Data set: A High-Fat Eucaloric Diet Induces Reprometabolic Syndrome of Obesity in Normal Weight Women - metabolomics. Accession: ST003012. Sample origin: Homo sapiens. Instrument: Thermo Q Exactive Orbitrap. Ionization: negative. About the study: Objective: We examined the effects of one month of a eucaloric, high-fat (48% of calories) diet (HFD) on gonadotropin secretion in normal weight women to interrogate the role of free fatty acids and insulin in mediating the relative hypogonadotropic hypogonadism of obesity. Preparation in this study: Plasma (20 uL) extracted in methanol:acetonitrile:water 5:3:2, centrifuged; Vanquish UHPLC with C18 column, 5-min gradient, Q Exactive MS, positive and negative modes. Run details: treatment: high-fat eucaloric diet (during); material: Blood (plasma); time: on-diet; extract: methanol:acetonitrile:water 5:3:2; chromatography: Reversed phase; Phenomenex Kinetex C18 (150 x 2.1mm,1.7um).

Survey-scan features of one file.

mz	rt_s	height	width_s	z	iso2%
150.953	247	3.5e4	7	-	-
366.951	247	3.4e4	10	-	-
272.959	247	3.0e4	12	-	-
202.903	247	3.0e4	16	-	-
294.947	247	2.6e4	8	-	-
165.934	247	2.5e4	4	-	-
324.824	247	2.0e4	3	-	-
260.942	247	1.3e5	9	-	-
276.919	247	7.3e4	8	-	-
192.964	247	7.3e4	10	-	-
274.884	247	4.0e4	25	-	-
210.950	247	3.6e4	13	-	-
218.006	247	3.5e4	7	-	-
161.979	247	2.5e4	7	-	-
288.973	247	2.5e4	8	-	-
270.926	247	2.4e4	16	-	-
190.967	247	2.3e4	2	-	-
210.958	248	2.3e5	16	-	-
209.961	248	2.0e5	16	-	-
144.998	248	1.8e5	14	1	13
238.954	248	1.3e5	12	-	-
132.980	248	1.0e5	12	-	-
274.957	248	8.3e4	9	-	-
162.954	248	7.4e4	17	-	-
322.942	248	6.7e4	13	-	-
214.896	248	4.8e4	9	-	-
262.881	248	4.7e4	15	-	-
278.859	248	4.5e4	9	-	-
156.962	248	4.4e4	14	-	-
117.003	248	4.1e4	12	-	-
246.962	248	3.9e4	7	-	-
130.965	248	3.3e4	4	-	-
187.888	248	3.0e4	21	-	-
213.078	248	2.5e4	3	-	-
330.984	248	2.4e4	6	-	-
226.935	248	2.2e4	5	-	-
118.965	248	2.6e5	11	-	-
302.952	248	1.3e5	9	-	-
224.974	248	1.0e5	16	-	-
288.937	248	8.5e4	9	-	-
